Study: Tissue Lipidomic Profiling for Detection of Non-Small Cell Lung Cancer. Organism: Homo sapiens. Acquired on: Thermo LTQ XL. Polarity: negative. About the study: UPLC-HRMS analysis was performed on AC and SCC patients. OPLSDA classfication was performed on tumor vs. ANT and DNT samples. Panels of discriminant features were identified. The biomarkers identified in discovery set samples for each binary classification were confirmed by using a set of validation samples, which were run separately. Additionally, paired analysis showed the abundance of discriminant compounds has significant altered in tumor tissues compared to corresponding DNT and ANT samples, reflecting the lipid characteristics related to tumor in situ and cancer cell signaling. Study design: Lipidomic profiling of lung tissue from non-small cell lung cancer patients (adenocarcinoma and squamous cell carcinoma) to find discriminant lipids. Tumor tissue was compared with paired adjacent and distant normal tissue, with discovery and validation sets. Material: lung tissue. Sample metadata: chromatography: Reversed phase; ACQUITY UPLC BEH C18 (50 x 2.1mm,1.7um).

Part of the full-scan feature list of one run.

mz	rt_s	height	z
864.5887	185	7.5e4	-
887.5858	185	6.2e4	-
887.6501	185	5.6e4	-
146.0712	185	4.4e4	-
882.5518	186	1.1e5	1
152.9770	186	8.9e4	-
195.0242	186	7.0e4	-
145.0396	187	1.9e5	-
835.4861	187	8.1e4	-
130.0497	187	6.3e4	-
195.8101	188	1.3e5	-
800.4787	189	1.8e5	-
532.1777	189	1.3e5	-
275.0693	189	1.1e5	-
822.4932	189	6.8e4	-
172.8291	191	4.8e5	-
301.0849	191	4.7e5	-
283.2642	191	3.7e5	-
265.0735	191	3.4e5	-
461.1447	191	2.7e5	-
810.4935	191	2.7e5	1
134.8639	191	2.5e5	-
460.1458	191	2.2e5	-
458.1455	191	2.1e5	-
459.1441	191	2.0e5	-
174.8279	191	2.0e5	-
174.0299	191	1.9e5	-
724.4643	191	1.8e5	-
455.1458	191	1.7e5	-
447.3484	191	1.5e5	-
728.4883	191	1.5e5	-
530.1778	191	1.5e5	-
818.4911	191	1.4e5	-
159.0189	191	1.4e5	-
224.0572	191	1.4e5	-
457.1443	191	1.3e5	-
136.9980	191	1.2e5	-
174.0663	191	1.2e5	-
204.9564	191	1.2e5	-
209.8491	191	1.0e5	-
